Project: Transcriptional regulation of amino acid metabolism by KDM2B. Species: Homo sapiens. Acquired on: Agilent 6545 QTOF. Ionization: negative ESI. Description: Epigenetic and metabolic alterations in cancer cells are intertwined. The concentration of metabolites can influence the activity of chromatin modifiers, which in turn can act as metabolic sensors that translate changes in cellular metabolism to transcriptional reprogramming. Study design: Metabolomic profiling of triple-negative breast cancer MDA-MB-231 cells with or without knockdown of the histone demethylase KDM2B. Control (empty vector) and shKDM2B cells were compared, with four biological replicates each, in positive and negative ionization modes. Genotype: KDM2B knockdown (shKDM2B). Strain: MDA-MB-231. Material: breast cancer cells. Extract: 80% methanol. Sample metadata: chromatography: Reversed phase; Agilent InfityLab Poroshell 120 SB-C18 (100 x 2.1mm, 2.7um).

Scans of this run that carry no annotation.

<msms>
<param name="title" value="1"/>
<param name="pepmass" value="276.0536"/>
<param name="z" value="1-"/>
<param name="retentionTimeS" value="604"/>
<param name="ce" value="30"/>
<peak_mz>129.020 130.015 131.012 144.032 145.028 192.990 212.996 216.990 232.048 233.044</peak_mz>
<ab>10 71 100 38 49 55 12 8 33 16</ab>
</msms>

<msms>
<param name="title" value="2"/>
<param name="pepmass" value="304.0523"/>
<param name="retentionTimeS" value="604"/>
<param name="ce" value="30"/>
<peak_mz>130.017 172.030 173.027 174.022 175.019 181.008 220.983 261.044 286.042 287.039</peak_mz>
<ab>16 15 83 100 13 19 21 13 40 58</ab>
</msms>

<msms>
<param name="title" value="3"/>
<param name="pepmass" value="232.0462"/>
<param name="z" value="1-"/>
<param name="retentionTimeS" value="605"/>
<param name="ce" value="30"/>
<peak_mz>68.994 87.005 101.003 102.004 112.984 125.096 190.992 210.999 212.999 232.047</peak_mz>
<ab>8 7 12 13 9 6 5 6 9 100</ab>
</msms>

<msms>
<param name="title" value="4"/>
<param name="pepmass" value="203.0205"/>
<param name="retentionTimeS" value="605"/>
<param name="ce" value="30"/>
<peak_mz>116.995 129.020 130.015 131.012 157.015 158.011 171.102 174.023 182.988</peak_mz>
<ab>4 8 22 3 35 100 6 4 4</ab>
</msms>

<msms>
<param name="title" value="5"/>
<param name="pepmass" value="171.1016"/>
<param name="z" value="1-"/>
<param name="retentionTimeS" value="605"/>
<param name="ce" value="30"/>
<peak_mz>92.995 104.994 107.010 126.880 127.112 142.991 151.000 171.102</peak_mz>
<ab>2 5 2 4 4 6 2 100</ab>
</msms>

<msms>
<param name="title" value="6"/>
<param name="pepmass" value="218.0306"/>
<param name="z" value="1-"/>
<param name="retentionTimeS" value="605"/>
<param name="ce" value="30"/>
<peak_mz>86.009 87.005 131.012 172.027 173.025 178.993 198.982 200.019 201.016 218.031</peak_mz>
<ab>2 6 1 3 3 1 1 2 1 100</ab>
</msms>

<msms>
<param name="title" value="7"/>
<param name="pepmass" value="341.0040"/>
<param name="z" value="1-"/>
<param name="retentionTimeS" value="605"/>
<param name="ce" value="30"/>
<peak_mz>84.025 125.077 216.987 236.996 294.684</peak_mz>
<ab>5 6 100 70 7</ab>
</msms>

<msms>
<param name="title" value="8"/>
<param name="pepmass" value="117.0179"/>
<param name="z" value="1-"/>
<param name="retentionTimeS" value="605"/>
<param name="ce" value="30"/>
<peak_mz>66.048 73.028 99.924</peak_mz>
<ab>32 100 62</ab>
</msms>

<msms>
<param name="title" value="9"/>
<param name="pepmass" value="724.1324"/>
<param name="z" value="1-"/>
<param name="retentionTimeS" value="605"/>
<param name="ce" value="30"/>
<peak_mz>83.042 162.127 195.953 353.052 354.055 524.768 545.016 655.760</peak_mz>
<ab>5 6 5 100 7 6 6 7</ab>
</msms>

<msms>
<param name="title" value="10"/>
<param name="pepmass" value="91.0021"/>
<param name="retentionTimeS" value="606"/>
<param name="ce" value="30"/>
<peak_mz>54.933 72.072 72.180 80.334</peak_mz>
<ab>54 100 47 51</ab>
</msms>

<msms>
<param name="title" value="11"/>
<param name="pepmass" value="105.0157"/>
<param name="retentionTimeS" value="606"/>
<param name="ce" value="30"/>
<peak_mz>59.068 69.856 79.121 97.723</peak_mz>
<ab>14 100 18 22</ab>
</msms>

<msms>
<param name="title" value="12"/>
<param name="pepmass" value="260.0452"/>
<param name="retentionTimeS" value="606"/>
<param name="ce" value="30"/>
<peak_mz>128.023 129.020 130.015 131.012 216.039 217.033 218.031 242.035 243.031 260.046</peak_mz>
<ab>4 60 100 28 11 27 9 6 12 8</ab>
</msms>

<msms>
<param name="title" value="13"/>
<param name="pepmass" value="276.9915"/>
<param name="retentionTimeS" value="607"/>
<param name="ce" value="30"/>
<peak_mz>130.015 131.012 144.032 145.029 192.988 212.995 216.990 232.048 233.043 236.997</peak_mz>
<ab>37 100 17 54 95 15 10 16 22 6</ab>
</msms>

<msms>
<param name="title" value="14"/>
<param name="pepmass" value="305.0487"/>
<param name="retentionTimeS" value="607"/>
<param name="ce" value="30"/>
<peak_mz>130.017 131.012 173.027 174.024 175.019 181.008 201.013 220.983 287.039 288.033</peak_mz>
<ab>15 14 37 100 49 15 14 21 53 40</ab>
</msms>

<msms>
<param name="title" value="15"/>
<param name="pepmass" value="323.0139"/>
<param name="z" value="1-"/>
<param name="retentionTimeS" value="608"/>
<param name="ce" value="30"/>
<peak_mz>147.968 178.993 192.990 198.998 219.006 220.008 222.981 239.010 242.988 281.315</peak_mz>
<ab>9 14 23 100 84 11 14 24 22 8</ab>
</msms>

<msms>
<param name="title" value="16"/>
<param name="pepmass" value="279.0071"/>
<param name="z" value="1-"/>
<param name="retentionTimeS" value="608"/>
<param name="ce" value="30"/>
<peak_mz>68.994 112.985 130.015 131.012 145.007 147.007 209.004 218.031 218.987 238.996</peak_mz>
<ab>44 84 23 21 100 27 62 17 21 24</ab>
</msms>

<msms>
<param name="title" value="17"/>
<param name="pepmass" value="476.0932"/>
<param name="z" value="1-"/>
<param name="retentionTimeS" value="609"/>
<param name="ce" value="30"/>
<peak_mz>58.995 102.985 145.991 167.972 217.097 223.016 229.134 267.005 298.155 398.116</peak_mz>
<ab>7 4 28 100 4 5 16 3 6 5</ab>
</msms>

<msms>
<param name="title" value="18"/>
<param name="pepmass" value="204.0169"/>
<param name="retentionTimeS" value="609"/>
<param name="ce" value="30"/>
<peak_mz>129.020 130.017 131.012 157.015 158.011 159.008 164.996 171.102 174.024 175.019</peak_mz>
<ab>3 20 22 11 100 92 3 5 3 3</ab>
</msms>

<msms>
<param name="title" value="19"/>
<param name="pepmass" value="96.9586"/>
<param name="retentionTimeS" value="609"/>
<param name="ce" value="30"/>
<peak_mz>78.957 79.956 96.958</peak_mz>
<ab>61 4 100</ab>
</msms>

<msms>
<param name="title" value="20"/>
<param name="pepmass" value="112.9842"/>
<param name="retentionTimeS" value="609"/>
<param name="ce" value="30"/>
<peak_mz>68.994 112.985</peak_mz>
<ab>100 3</ab>
</msms>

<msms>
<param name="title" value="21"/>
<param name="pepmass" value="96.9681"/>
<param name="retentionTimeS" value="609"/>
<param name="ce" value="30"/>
<peak_mz>69.771 78.957 79.956</peak_mz>
<ab>7 100 6</ab>
</msms>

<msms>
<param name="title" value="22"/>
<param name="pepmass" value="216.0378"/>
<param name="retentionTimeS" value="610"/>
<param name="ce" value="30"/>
<peak_mz>86.008 113.095 130.015 152.996 166.992 176.995 194.986 197.003 199.022 216.038</peak_mz>
<ab>14 5 4 4 4 4 4 7 6 100</ab>
</msms>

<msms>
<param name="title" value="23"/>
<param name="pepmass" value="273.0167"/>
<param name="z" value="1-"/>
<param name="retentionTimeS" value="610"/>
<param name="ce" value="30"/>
<peak_mz>129.020 130.015 142.991 169.008 180.990 189.014 192.990 208.985 212.996 232.982</peak_mz>
<ab>59 38 40 79 21 56 23 28 40 100</ab>
</msms>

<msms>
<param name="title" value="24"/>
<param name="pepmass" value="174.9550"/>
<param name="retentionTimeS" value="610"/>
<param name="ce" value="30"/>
<peak_mz>118.965 146.959 154.992 160.976 174.956</peak_mz>
<ab>9 100 7 5 10</ab>
</msms>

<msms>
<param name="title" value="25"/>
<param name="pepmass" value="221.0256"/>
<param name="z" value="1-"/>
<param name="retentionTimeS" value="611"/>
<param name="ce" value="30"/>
<peak_mz>89.003 92.994 131.012 137.000 154.992 174.024 175.019 181.008 191.014 221.027</peak_mz>
<ab>23 10 16 20 36 34 100 13 9 40</ab>
</msms>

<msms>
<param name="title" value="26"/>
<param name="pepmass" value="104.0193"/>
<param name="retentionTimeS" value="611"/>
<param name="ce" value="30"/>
<peak_mz>55.137 56.660 60.289 80.024 99.428 100.759</peak_mz>
<ab>84 94 100 85 81 82</ab>
</msms>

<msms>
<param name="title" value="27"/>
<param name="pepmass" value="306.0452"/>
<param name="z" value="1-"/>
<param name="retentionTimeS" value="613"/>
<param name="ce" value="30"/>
<peak_mz>130.016 131.012 173.027 174.024 175.019 244.029 262.038 287.039 288.034 289.033</peak_mz>
<ab>12 21 12 87 100 10 19 25 63 24</ab>
</msms>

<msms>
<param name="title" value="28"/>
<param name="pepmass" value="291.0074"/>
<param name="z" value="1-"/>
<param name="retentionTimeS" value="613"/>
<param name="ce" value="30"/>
<peak_mz>130.015 131.012 145.028 166.992 186.997 207.005 218.031 230.988 244.029 245.027</peak_mz>
<ab>33 27 14 13 100 38 10 10 9 8</ab>
</msms>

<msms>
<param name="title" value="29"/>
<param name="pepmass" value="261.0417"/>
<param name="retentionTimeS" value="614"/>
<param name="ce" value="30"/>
<peak_mz>129.020 130.017 131.012 216.039 217.033 218.031 219.027 243.030 244.026 261.043</peak_mz>
<ab>25 100 64 2 16 26 4 9 8 9</ab>
</msms>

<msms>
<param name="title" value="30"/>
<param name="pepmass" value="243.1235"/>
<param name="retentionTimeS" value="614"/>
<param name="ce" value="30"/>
<peak_mz>99.007 146.959 174.956 181.122 182.985 199.134 202.993 207.101 225.113 243.124</peak_mz>
<ab>23 9 18 15 18 15 11 16 100 82</ab>
</msms>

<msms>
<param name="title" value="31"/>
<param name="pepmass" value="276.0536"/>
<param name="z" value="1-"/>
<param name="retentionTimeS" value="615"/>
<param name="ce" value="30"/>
<peak_mz>130.015 131.012 144.032 145.029 192.987 212.995 216.990 232.047 233.043 258.045</peak_mz>
<ab>79 100 34 47 59 15 8 30 14 9</ab>
</msms>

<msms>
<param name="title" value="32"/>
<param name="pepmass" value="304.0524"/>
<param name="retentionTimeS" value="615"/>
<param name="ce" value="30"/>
<peak_mz>130.015 154.992 173.027 174.022 175.019 181.006 220.983 261.040 286.041 287.039</peak_mz>
<ab>25 25 84 100 19 20 27 24 33 62</ab>
</msms>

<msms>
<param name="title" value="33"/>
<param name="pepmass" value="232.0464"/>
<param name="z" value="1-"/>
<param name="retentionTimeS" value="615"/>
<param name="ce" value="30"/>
<peak_mz>68.994 87.005 101.004 102.004 112.984 190.992 193.008 210.999 213.017 232.047</peak_mz>
<ab>6 5 9 11 10 5 5 8 5 100</ab>
</msms>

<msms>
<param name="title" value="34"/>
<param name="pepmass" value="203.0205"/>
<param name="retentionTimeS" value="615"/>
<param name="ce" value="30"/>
<peak_mz>116.995 129.020 130.015 131.013 157.015 158.011 160.027 174.022 182.986</peak_mz>
<ab>3 8 20 4 34 100 3 3 4</ab>
</msms>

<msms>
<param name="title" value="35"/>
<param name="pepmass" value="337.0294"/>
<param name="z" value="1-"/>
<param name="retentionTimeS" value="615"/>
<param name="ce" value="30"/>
<peak_mz>166.992 173.001 193.007 204.988 213.013 216.993 232.982 252.990 256.983 326.080</peak_mz>
<ab>22 18 73 43 97 17 100 40 19 15</ab>
</msms>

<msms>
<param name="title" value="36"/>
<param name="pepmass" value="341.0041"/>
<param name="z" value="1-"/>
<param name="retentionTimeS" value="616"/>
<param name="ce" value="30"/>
<peak_mz>91.039 109.883 132.990 208.990 216.990 217.991 236.997 257.003 299.926</peak_mz>
<ab>9 5 5 5 100 7 82 17 5</ab>
</msms>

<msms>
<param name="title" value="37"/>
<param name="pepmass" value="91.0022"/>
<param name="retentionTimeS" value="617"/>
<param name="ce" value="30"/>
<peak_mz>66.044 67.079 72.076 76.094</peak_mz>
<ab>52 62 100 59</ab>
</msms>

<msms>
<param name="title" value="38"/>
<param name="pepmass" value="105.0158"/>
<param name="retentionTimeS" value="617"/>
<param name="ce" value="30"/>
<peak_mz>54.918 60.908 79.010 80.648 94.701 102.231</peak_mz>
<ab>78 78 78 100 94 82</ab>
</msms>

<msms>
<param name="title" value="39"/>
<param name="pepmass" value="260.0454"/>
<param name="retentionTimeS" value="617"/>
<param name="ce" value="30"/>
<peak_mz>128.023 129.020 130.015 131.012 216.039 217.033 218.031 242.035 243.030 260.046</peak_mz>
<ab>6 64 100 29 10 28 10 8 15 9</ab>
</msms>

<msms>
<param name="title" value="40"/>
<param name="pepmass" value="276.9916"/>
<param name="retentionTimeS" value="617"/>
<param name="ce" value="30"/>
<peak_mz>130.015 131.012 144.031 145.028 192.987 212.996 216.990 232.048 233.043 236.997</peak_mz>
<ab>33 100 16 45 85 20 12 14 21 8</ab>
</msms>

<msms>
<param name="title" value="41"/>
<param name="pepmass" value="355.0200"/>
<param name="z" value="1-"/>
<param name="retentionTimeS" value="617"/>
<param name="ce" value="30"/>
<peak_mz>72.950 125.987 190.992 197.998 204.988 210.999 231.005 251.013 270.980 320.860</peak_mz>
<ab>8 8 16 8 18 81 100 34 15 9</ab>
</msms>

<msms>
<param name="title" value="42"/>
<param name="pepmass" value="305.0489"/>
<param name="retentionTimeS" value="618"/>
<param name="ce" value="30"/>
<peak_mz>130.016 154.991 173.027 174.024 175.019 181.007 220.983 262.038 287.039 288.033</peak_mz>
<ab>14 17 34 100 47 17 21 14 50 50</ab>
</msms>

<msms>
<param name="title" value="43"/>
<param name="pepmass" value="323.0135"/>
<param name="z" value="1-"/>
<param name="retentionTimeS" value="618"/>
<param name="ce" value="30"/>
<peak_mz>78.957 127.086 178.990 198.999 219.005 239.010 242.988 245.129 262.995 303.009</peak_mz>
<ab>12 24 14 73 100 22 21 10 20 11</ab>
</msms>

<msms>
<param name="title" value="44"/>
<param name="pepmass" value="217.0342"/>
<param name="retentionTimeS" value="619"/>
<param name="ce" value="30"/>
<peak_mz>85.013 86.009 87.005 171.030 172.028 176.997 197.003 199.022 200.019 217.033</peak_mz>
<ab>1 6 7 1 3 2 2 2 3 100</ab>
</msms>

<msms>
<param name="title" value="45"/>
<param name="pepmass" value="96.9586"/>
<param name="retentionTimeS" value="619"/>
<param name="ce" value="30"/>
<peak_mz>78.957 79.956 96.958</peak_mz>
<ab>69 5 100</ab>
</msms>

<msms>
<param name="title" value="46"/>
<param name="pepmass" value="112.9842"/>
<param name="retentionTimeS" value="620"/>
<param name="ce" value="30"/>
<peak_mz>68.994 112.984</peak_mz>
<ab>100 3</ab>
</msms>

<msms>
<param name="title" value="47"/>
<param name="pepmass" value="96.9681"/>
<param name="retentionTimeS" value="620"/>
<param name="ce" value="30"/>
<peak_mz>78.957 79.956</peak_mz>
<ab>100 8</ab>
</msms>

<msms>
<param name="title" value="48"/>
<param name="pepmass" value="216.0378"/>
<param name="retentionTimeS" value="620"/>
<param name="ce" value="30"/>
<peak_mz>86.009 87.005 135.080 152.996 166.992 176.995 194.986 197.003 199.022 216.038</peak_mz>
<ab>12 4 3 3 7 3 3 5 4 100</ab>
</msms>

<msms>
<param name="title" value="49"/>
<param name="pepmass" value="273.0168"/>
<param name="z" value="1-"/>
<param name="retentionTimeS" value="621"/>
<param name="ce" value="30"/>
<peak_mz>129.020 130.017 142.993 169.008 189.014 204.991 208.985 212.999 232.986 252.990</peak_mz>
<ab>35 28 21 100 43 21 16 33 54 27</ab>
</msms>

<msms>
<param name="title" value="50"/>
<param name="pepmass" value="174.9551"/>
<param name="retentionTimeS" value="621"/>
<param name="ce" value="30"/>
<peak_mz>118.965 146.961 154.991 160.976 174.956</peak_mz>
<ab>11 100 8 6 10</ab>
</msms>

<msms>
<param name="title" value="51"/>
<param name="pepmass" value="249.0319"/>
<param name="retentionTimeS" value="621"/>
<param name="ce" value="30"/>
<peak_mz>93.033 131.012 174.024 175.019 202.017 203.015 218.031 219.027 228.990 249.033</peak_mz>
<ab>9 6 6 12 7 17 11 20 6 100</ab>
</msms>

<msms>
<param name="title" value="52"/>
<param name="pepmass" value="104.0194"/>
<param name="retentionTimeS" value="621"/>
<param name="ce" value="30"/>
<peak_mz>57.540 65.203 71.079 77.092 92.188 92.826</peak_mz>
<ab>46 45 100 54 55 49</ab>
</msms>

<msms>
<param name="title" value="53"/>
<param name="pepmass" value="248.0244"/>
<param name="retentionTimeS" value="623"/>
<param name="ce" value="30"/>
<peak_mz>93.033 130.017 131.012 174.024 175.019 202.017 203.015 217.033 218.031 219.026</peak_mz>
<ab>23 22 22 56 34 68 43 27 100 56</ab>
</msms>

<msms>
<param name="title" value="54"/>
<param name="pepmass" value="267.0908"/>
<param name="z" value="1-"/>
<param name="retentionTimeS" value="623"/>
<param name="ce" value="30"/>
<peak_mz>96.958 163.018 182.986 186.999 187.133 198.998 206.987 226.995 246.999 267.091</peak_mz>
<ab>100 3 3 2 12 2 12 9 8 55</ab>
</msms>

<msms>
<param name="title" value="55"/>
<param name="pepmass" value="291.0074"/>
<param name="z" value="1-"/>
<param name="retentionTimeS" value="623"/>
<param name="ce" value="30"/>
<peak_mz>130.015 131.012 145.028 186.997 207.005 217.033 218.031 230.988 245.027 250.994</peak_mz>
<ab>35 28 13 100 56 10 11 16 12 11</ab>
</msms>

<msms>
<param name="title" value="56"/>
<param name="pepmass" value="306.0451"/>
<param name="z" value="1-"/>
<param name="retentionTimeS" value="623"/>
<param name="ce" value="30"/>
<peak_mz>130.016 131.012 174.024 175.019 244.026 262.038 263.035 287.039 288.033 289.033</peak_mz>
<ab>13 18 85 100 14 23 11 23 64 19</ab>
</msms>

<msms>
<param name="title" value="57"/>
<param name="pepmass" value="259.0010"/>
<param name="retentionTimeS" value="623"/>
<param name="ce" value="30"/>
<peak_mz>128.023 129.020 130.017 154.992 174.997 192.990 216.038 217.033 218.987 242.034</peak_mz>
<ab>21 100 75 14 42 8 30 15 9 19</ab>
</msms>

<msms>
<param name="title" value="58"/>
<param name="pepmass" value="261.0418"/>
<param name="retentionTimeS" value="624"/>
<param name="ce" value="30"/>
<peak_mz>129.020 130.017 131.012 216.039 217.036 218.031 219.026 243.031 244.029 261.043</peak_mz>
<ab>25 100 61 2 16 27 3 9 9 8</ab>
</msms>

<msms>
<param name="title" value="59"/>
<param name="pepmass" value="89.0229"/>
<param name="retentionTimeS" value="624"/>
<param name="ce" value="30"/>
<peak_mz>65.750 72.132 81.486 89.023</peak_mz>
<ab>3 5 3 100</ab>
</msms>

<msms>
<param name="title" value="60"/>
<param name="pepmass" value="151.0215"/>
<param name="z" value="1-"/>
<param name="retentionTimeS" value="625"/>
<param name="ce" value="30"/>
<peak_mz>56.945 72.946 104.020 105.016 117.156 131.012 151.018</peak_mz>
<ab>8 10 18 100 10 24 8</ab>
</msms>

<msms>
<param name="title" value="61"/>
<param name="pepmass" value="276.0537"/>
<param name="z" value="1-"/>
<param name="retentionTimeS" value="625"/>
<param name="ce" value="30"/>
<peak_mz>130.017 131.012 144.031 145.028 192.990 212.997 216.990 232.047 233.043 276.055</peak_mz>
<ab>65 100 35 49 58 11 8 26 12 9</ab>
</msms>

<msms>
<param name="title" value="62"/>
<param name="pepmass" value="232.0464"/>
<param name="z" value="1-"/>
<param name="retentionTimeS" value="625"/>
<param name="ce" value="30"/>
<peak_mz>68.994 87.005 101.004 102.003 103.000 112.985 192.992 210.999 212.996 232.047</peak_mz>
<ab>10 8 7 12 5 7 6 6 5 100</ab>
</msms>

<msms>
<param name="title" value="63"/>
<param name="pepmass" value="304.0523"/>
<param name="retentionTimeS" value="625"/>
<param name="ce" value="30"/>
<peak_mz>130.017 154.992 173.027 174.022 175.020 201.013 220.982 261.040 286.040 287.039</peak_mz>
<ab>23 19 93 100 29 16 30 20 42 73</ab>
</msms>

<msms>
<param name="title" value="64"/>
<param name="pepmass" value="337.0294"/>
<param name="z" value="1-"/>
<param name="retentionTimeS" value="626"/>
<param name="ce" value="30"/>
<peak_mz>166.992 173.003 193.007 201.157 204.988 213.013 232.982 237.000 252.990 276.988</peak_mz>
<ab>13 13 63 10 26 51 100 20 28 10</ab>
</msms>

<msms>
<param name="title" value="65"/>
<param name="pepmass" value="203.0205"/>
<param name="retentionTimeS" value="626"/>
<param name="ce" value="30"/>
<peak_mz>116.995 129.020 130.015 131.012 157.015 158.011 174.024 182.985</peak_mz>
<ab>3 7 18 3 32 100 3 6</ab>
</msms>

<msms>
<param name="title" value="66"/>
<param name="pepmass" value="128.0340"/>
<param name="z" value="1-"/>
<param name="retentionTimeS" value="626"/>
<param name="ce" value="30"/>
<peak_mz>50.397 65.356 70.080 71.776 96.685 128.034</peak_mz>
<ab>64 66 52 100 60 94</ab>
</msms>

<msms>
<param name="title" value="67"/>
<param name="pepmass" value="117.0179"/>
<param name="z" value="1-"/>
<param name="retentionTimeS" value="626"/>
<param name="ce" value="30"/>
<peak_mz>71.981 73.028 94.071 99.924</peak_mz>
<ab>50 100 33 67</ab>
</msms>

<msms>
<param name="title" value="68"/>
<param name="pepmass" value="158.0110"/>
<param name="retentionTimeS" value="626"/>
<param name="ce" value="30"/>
<peak_mz>86.993 92.995 97.064 102.987 113.060 114.987 129.020 130.017 131.012 158.011</peak_mz>
<ab>6 8 6 11 9 19 9 94 100 24</ab>
</msms>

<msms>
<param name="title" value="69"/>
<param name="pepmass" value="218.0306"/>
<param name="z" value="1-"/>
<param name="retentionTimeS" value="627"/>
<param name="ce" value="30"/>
<peak_mz>86.009 87.005 131.012 170.988 172.028 173.025 198.998 200.019 201.016 218.031</peak_mz>
<ab>3 6 1 1 2 3 1 2 2 100</ab>
</msms>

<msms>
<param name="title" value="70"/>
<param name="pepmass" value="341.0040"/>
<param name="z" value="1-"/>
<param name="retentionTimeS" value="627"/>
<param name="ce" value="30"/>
<peak_mz>78.101 86.024 176.883 216.987 236.997 257.003 260.980 277.010 286.050</peak_mz>
<ab>6 7 5 100 79 20 7 6 6</ab>
</msms>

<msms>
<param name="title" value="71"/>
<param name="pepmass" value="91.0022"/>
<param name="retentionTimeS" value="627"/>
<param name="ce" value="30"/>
<peak_mz>64.309 75.906</peak_mz>
<ab>92 100</ab>
</msms>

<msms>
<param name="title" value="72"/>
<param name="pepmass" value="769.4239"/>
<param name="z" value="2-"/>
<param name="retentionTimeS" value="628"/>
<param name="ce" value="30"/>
<peak_mz>226.157 238.157 270.148 624.333 624.836 681.378 739.419 739.919 754.426 754.916</peak_mz>
<ab>38 100 25 34 27 28 81 47 47 49</ab>
</msms>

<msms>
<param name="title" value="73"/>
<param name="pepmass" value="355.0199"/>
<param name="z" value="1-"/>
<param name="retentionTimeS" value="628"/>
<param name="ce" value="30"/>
<peak_mz>52.899 190.992 204.988 210.999 231.005 234.982 246.999 251.014 254.990 270.980</peak_mz>
<ab>6 7 12 73 100 11 8 45 7 8</ab>
</msms>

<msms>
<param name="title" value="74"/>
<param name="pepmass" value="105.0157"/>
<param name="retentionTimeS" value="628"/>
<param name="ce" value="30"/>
<peak_mz>70.018 98.077 99.062</peak_mz>
<ab>84 100 82</ab>
</msms>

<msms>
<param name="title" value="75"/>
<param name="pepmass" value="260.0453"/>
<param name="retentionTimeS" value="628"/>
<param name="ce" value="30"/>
<peak_mz>129.020 130.015 131.012 174.997 216.038 217.033 218.031 242.034 243.031 260.046</peak_mz>
<ab>58 100 27 5 11 29 11 8 14 8</ab>
</msms>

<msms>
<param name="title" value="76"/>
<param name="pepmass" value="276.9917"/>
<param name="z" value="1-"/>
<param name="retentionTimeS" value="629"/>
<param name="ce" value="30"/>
<peak_mz>130.015 131.012 144.032 145.029 192.988 212.996 216.990 232.047 233.043 236.997</peak_mz>
<ab>27 100 18 47 93 16 9 11 22 9</ab>
</msms>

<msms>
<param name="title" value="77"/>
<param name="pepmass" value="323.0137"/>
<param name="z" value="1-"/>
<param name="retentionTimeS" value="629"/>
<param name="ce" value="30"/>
<peak_mz>178.993 192.990 198.998 214.994 219.005 222.981 239.013 242.988 262.995 282.978</peak_mz>
<ab>13 11 98 11 100 10 20 18 16 8</ab>
</msms>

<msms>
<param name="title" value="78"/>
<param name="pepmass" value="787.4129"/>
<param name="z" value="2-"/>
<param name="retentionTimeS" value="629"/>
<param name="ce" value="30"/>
<peak_mz>238.157 624.332 680.876 723.417 739.421 739.909 754.426 754.914 769.426 769.932</peak_mz>
<ab>48 22 25 19 100 60 84 91 33 20</ab>
</msms>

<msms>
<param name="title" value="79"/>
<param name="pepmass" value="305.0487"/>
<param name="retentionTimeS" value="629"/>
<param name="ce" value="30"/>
<peak_mz>130.015 154.991 173.027 174.024 175.019 181.008 220.983 262.037 287.039 288.034</peak_mz>
<ab>17 14 30 100 40 17 19 15 49 38</ab>
</msms>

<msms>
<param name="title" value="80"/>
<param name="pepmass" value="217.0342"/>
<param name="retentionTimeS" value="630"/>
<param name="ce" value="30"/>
<peak_mz>86.008 87.005 130.015 131.012 144.031 172.028 197.003 199.025 200.020 217.033</peak_mz>
<ab>6 6 2 1 1 3 2 2 4 100</ab>
</msms>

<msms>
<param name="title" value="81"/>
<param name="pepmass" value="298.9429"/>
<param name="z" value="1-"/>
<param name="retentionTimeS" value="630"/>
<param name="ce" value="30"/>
<peak_mz>79.956 98.955 175.000 209.887 214.994 218.987 238.992 259.000 278.984 298.943</peak_mz>
<ab>2 1 1 1 1 1 2 1 1 100</ab>
</msms>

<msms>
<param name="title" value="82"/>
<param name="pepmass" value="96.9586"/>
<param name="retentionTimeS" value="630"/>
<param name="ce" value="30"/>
<peak_mz>78.957 79.956 96.958</peak_mz>
<ab>66 5 100</ab>
</msms>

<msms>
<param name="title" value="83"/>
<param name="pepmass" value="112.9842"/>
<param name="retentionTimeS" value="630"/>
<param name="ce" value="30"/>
<peak_mz>68.994 73.955 112.985</peak_mz>
<ab>100 2 5</ab>
</msms>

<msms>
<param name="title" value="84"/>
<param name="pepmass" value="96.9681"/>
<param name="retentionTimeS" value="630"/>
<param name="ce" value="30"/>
<peak_mz>71.776 78.957 79.956</peak_mz>
<ab>2 100 7</ab>
</msms>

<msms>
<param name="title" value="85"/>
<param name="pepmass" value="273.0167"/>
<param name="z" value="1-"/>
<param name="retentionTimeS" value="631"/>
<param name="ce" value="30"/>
<peak_mz>92.995 129.020 130.017 142.991 169.008 189.014 204.988 212.999 232.982 252.990</peak_mz>
<ab>24 43 31 23 100 46 25 29 70 28</ab>
</msms>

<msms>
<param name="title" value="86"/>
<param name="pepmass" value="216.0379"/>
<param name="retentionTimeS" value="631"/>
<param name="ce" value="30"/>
<peak_mz>86.008 87.005 130.017 152.996 166.992 174.997 176.995 197.003 199.022 216.039</peak_mz>
<ab>11 4 4 4 4 4 5 8 5 100</ab>
</msms>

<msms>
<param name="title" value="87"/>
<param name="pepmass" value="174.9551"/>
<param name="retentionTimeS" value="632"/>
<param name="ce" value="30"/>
<peak_mz>118.965 146.959 154.992 160.976 174.956</peak_mz>
<ab>9 100 14 5 13</ab>
</msms>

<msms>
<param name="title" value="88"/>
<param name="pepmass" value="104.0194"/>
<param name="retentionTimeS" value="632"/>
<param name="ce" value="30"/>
<peak_mz>70.111 70.785 87.646 97.723</peak_mz>
<ab>100 37 45 42</ab>
</msms>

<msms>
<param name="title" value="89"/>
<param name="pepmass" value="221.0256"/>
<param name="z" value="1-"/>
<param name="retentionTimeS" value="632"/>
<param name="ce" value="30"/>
<peak_mz>89.004 113.001 131.012 137.000 154.991 174.024 175.019 180.990 200.997 221.027</peak_mz>
<ab>15 8 22 14 36 28 100 8 9 38</ab>
</msms>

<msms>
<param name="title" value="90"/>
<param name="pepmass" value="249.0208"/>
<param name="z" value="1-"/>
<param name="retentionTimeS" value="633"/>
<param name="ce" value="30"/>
<peak_mz>118.992 131.012 174.023 175.019 188.996 202.017 203.015 218.031 219.027 228.990</peak_mz>
<ab>23 31 44 68 27 33 77 67 100 47</ab>
</msms>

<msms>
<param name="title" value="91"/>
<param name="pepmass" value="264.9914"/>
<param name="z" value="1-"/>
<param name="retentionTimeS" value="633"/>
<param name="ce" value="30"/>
<peak_mz>68.994 103.001 112.984 131.012 133.008 204.991 219.026 224.997 244.983 264.992</peak_mz>
<ab>55 10 100 18 10 10 14 12 15 11</ab>
</msms>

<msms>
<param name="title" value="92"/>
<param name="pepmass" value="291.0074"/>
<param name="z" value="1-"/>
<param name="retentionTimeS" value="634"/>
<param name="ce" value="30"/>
<peak_mz>130.015 131.012 145.028 166.992 186.997 204.988 207.004 210.982 230.988 270.980</peak_mz>
<ab>34 37 17 12 100 10 46 8 12 10</ab>
</msms>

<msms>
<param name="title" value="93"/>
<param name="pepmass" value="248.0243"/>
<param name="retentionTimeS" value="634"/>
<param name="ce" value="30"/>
<peak_mz>130.017 131.012 174.024 175.019 202.020 203.015 217.036 218.031 219.027 228.990</peak_mz>
<ab>17 26 57 38 81 45 29 100 58 17</ab>
</msms>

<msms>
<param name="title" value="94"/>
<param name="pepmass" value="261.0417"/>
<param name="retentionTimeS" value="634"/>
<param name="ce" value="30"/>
<peak_mz>129.020 130.017 131.012 216.038 217.033 218.031 219.027 243.031 244.026 261.044</peak_mz>
<ab>24 100 64 2 18 27 3 9 9 8</ab>
</msms>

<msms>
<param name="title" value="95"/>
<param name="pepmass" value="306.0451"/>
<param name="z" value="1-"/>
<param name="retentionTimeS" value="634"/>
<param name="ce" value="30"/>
<peak_mz>130.017 131.012 173.027 174.022 175.019 244.025 262.039 287.040 288.033 289.033</peak_mz>
<ab>13 23 15 95 100 12 18 24 71 22</ab>
</msms>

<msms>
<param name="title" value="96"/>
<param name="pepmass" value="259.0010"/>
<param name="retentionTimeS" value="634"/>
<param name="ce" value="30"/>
<peak_mz>128.023 129.020 130.015 154.992 174.997 192.987 216.039 217.033 238.992 242.035</peak_mz>
<ab>19 100 82 21 67 11 26 19 11 13</ab>
</msms>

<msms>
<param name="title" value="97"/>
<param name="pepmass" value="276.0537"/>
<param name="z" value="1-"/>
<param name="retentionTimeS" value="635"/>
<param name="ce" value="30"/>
<peak_mz>130.017 131.012 144.031 145.028 192.990 212.995 232.048 233.043 258.045 276.055</peak_mz>
<ab>71 100 33 43 49 11 22 15 8 9</ab>
</msms>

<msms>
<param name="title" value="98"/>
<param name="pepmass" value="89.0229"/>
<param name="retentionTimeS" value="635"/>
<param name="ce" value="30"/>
<peak_mz>52.623 72.132 84.785 89.023</peak_mz>
<ab>4 5 4 100</ab>
</msms>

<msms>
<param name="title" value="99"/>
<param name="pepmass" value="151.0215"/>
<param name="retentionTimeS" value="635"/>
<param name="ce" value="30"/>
<peak_mz>53.951 59.909 104.020 105.016 122.951 131.012</peak_mz>
<ab>8 9 16 100 10 24</ab>
</msms>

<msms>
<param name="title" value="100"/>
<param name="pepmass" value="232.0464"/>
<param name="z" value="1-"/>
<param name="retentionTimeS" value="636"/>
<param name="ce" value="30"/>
<peak_mz>68.994 70.970 87.005 101.004 102.004 112.984 190.992 192.990 212.996 232.047</peak_mz>
<ab>7 6 6 8 9 11 6 6 6 100</ab>
</msms>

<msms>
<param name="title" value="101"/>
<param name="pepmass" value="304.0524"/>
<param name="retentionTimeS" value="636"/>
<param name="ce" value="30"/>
<peak_mz>130.015 173.027 174.022 175.019 198.998 220.983 243.031 261.040 286.041 287.040</peak_mz>
<ab>25 93 100 23 20 30 19 27 58 72</ab>
</msms>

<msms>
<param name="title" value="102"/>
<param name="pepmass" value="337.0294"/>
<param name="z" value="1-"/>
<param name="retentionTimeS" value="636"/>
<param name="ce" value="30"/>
<peak_mz>67.007 72.949 193.008 204.988 213.014 232.983 236.997 252.990 257.007 275.010</peak_mz>
<ab>9 11 53 27 57 100 14 26 11 9</ab>
</msms>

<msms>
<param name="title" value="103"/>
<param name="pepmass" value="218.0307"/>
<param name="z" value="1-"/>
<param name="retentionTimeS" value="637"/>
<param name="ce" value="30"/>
<peak_mz>86.009 87.005 144.031 172.028 173.025 178.990 198.998 200.020 201.016 218.031</peak_mz>
<ab>2 8 1 2 3 1 2 2 1 100</ab>
</msms>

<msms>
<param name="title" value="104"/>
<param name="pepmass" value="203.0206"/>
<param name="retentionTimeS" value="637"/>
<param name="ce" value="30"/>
<peak_mz>116.995 129.020 130.017 131.012 157.015 158.011 173.027 174.024 182.986</peak_mz>
<ab>3 8 21 3 39 100 2 4 6</ab>
</msms>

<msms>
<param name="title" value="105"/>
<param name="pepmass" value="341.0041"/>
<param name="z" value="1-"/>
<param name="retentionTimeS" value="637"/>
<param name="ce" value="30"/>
<peak_mz>88.018 90.954 188.852 216.988 232.986 236.997 257.003 260.980 280.984</peak_mz>
<ab>4 4 4 100 6 97 14 7 7</ab>
</msms>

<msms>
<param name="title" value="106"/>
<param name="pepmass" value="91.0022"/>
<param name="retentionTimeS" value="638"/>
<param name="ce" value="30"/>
<peak_mz>51.321 73.117</peak_mz>
<ab>88 100</ab>
</msms>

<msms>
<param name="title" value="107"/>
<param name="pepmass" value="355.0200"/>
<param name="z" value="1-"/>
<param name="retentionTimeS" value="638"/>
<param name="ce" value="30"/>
<peak_mz>78.963 142.991 190.992 200.116 204.988 211.000 231.005 251.009 254.986 270.980</peak_mz>
<ab>7 9 9 11 30 65 100 29 9 11</ab>
</msms>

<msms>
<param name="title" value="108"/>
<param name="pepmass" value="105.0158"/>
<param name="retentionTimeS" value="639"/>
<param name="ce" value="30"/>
<peak_mz>51.425 53.103 70.737 71.603 85.220</peak_mz>
<ab>32 31 100 33 30</ab>
</msms>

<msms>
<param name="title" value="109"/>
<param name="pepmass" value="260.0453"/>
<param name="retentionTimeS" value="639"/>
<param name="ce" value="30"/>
<peak_mz>129.020 130.015 131.012 174.997 216.038 217.036 218.031 242.035 243.031 260.046</peak_mz>
<ab>58 100 28 5 10 28 11 6 12 6</ab>
</msms>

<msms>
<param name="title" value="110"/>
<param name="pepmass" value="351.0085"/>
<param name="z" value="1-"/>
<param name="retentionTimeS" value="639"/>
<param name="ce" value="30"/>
<peak_mz>176.072 198.998 206.987 218.031 219.027 226.991 246.999 267.005 314.032 315.027</peak_mz>
<ab>28 22 39 46 68 82 100 42 19 18</ab>
</msms>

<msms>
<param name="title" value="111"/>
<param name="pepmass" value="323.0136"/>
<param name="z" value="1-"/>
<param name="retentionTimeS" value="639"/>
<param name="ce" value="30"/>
<peak_mz>178.993 192.990 198.998 214.994 219.005 222.981 239.010 242.988 262.995 282.978</peak_mz>
<ab>20 16 86 14 100 10 32 16 20 12</ab>
</msms>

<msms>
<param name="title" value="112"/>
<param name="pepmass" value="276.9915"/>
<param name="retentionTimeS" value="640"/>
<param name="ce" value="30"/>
<peak_mz>93.033 130.017 131.012 144.031 145.028 192.990 212.996 216.989 232.047 233.042</peak_mz>
<ab>21 35 100 10 37 69 12 10 14 20</ab>
</msms>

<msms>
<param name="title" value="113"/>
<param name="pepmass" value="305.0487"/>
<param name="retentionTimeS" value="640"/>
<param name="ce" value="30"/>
<peak_mz>130.015 131.013 173.027 174.022 175.019 220.984 244.983 262.039 287.040 288.034</peak_mz>
<ab>16 11 37 100 44 11 11 14 53 40</ab>
</msms>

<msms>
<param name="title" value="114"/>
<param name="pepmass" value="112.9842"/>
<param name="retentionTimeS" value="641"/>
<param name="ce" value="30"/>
<peak_mz>68.994 71.124 112.984</peak_mz>
<ab>100 2 4</ab>
</msms>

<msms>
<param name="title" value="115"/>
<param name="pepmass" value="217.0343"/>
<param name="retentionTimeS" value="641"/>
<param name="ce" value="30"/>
<peak_mz>85.013 86.009 87.005 130.015 172.027 176.995 197.003 199.022 200.020 217.033</peak_mz>
<ab>1 7 5 1 3 1 2 2 3 100</ab>
</msms>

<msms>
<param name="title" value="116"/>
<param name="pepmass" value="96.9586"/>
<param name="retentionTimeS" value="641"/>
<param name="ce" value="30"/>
<peak_mz>78.957 79.956 96.958</peak_mz>
<ab>70 6 100</ab>
</msms>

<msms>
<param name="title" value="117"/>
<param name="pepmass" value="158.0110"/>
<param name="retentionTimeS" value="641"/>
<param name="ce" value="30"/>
<peak_mz>59.012 86.993 92.995 97.064 102.988 114.987 129.020 130.016 131.012 158.011</peak_mz>
<ab>5 5 9 8 11 18 12 94 100 26</ab>
</msms>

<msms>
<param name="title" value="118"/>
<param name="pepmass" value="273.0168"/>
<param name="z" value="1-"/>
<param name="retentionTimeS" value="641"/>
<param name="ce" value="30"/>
<peak_mz>129.020 130.017 169.008 180.988 189.015 192.992 204.988 212.996 232.982 252.990</peak_mz>
<ab>40 33 83 22 62 28 22 31 100 34</ab>
</msms>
